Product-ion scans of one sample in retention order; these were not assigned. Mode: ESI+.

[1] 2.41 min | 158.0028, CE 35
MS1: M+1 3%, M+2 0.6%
107.034 23
117.056 100

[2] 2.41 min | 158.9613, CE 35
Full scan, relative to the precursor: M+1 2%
97.013 100
107.041 12
114.930 19
117.030 39
118.011 9
128.972 8

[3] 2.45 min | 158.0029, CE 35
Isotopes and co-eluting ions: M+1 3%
107.031 29
117.026 100

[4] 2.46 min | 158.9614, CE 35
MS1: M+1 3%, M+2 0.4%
97.026 100
107.008 9
115.022 17
117.027 32
117.987 9
128.961 8

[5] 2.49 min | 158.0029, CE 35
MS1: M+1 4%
107.055 31
117.027 100

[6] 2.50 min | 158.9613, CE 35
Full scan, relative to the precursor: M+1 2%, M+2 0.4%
97.060 100
107.044 9
115.008 19
117.048 32
117.991 8
129.010 8

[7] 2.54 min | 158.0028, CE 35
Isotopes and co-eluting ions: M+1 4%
107.033 29
117.034 100

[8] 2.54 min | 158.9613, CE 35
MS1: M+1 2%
97.045 100
107.033 10
115.017 20
117.031 32
118.039 9
129.078 8

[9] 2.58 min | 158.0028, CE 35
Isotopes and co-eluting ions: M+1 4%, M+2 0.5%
107.053 28
117.016 100

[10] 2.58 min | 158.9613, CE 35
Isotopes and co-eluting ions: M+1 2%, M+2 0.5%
97.030 100
114.956 20
117.067 8
118.010 8
129.071 8

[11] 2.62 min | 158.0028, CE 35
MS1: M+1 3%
107.041 29
116.995 100

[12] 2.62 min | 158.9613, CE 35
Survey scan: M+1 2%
97.041 100
107.064 11
114.933 18
117.039 39
118.096 9
128.958 7

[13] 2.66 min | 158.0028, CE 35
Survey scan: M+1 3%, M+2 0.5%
107.021 28
116.978 100

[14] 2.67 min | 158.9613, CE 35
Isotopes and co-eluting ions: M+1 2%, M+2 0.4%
97.032 100
107.017 10
115.015 19
117.051 37
118.088 9
128.978 8

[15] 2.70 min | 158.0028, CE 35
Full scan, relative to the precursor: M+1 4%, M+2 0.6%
107.061 28
117.019 100

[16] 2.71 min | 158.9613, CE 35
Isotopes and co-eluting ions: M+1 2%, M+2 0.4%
97.046 100
107.046 9
114.970 19
117.006 32
118.101 8
128.973 8

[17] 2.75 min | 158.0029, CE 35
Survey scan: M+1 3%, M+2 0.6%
107.073 29
117.030 100

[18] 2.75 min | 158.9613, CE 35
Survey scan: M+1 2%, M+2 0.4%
97.030 100
107.009 8
115.034 17
117.015 26
118.073 10
128.993 8

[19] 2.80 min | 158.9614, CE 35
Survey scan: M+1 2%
97.037 100
107.028 9
115.001 18
117.046 35
118.001 10
128.986 8

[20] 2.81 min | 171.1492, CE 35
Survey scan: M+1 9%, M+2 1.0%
89.118 100
130.156 4
153.195 5

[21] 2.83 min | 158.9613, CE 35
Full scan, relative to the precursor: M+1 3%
97.035 100
106.997 10
115.018 19
117.042 33
117.998 7
129.000 8

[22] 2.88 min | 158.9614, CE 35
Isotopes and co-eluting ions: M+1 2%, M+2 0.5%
97.035 100
107.003 11
114.949 20
117.004 34
118.029 10
129.003 9

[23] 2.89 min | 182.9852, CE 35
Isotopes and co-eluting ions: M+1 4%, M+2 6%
139.108 5
142.016 100

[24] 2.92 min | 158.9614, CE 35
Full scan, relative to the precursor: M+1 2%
97.006 100
107.050 12
114.918 20
117.029 39
117.987 11
128.960 7

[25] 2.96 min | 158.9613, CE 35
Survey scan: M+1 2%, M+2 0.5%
97.065 100
107.010 9
115.105 17
117.048 29
118.046 9
129.062 7

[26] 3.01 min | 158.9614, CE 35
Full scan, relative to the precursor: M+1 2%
97.024 100
107.017 8
114.954 19
117.032 30
118.088 8
129.000 8

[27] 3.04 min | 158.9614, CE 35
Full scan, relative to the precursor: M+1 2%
97.006 100
107.066 11
114.986 21
117.014 38
118.035 10
129.048 8

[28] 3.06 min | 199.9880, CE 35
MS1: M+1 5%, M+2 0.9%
158.993 100

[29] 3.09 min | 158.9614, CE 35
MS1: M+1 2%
97.020 100
107.013 9
114.914 20
117.051 26
117.999 9
128.985 7

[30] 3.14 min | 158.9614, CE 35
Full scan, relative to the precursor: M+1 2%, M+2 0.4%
97.011 100
101.036 4
106.991 8
114.999 19
117.038 29
118.096 10
128.987 7

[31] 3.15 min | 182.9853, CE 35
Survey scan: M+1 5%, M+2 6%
139.028 6
141.993 100

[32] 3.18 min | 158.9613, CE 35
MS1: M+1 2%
97.011 100
107.061 8
115.034 20
117.014 24
118.076 11
129.041 9

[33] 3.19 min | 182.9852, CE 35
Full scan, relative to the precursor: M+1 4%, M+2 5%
139.091 5
141.968 100

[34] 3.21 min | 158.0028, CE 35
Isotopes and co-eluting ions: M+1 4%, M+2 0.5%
97.034 52
107.028 28
115.009 9
117.030 100
118.001 6
129.061 4

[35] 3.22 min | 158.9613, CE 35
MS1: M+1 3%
97.055 100
107.112 6
115.018 20
116.991 16
118.025 10
129.039 9

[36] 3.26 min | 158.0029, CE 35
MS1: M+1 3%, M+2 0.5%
97.038 56
107.015 30
115.021 9
117.023 100
117.972 6
129.032 4

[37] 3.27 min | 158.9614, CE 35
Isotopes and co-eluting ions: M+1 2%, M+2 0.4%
97.032 100
107.114 6
114.937 21
117.054 17
118.027 11
128.991 8

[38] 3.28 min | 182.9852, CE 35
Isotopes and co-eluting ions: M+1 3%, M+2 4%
139.027 6
141.995 100

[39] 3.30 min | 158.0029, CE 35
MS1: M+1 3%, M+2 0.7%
97.013 53
107.048 30
115.078 10
117.025 100
118.115 5
128.980 5

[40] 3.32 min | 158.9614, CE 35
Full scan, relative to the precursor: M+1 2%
97.065 100
107.009 5
114.885 19
117.089 17
118.015 10
128.973 9

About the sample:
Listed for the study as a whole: Physcomitrium patens, blank sample
Instrument: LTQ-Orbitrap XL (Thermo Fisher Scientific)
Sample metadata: organism: Physcomitrium patens; treatment: 18O treatment; tissue: gametophore; strain: Gransden
Dataset: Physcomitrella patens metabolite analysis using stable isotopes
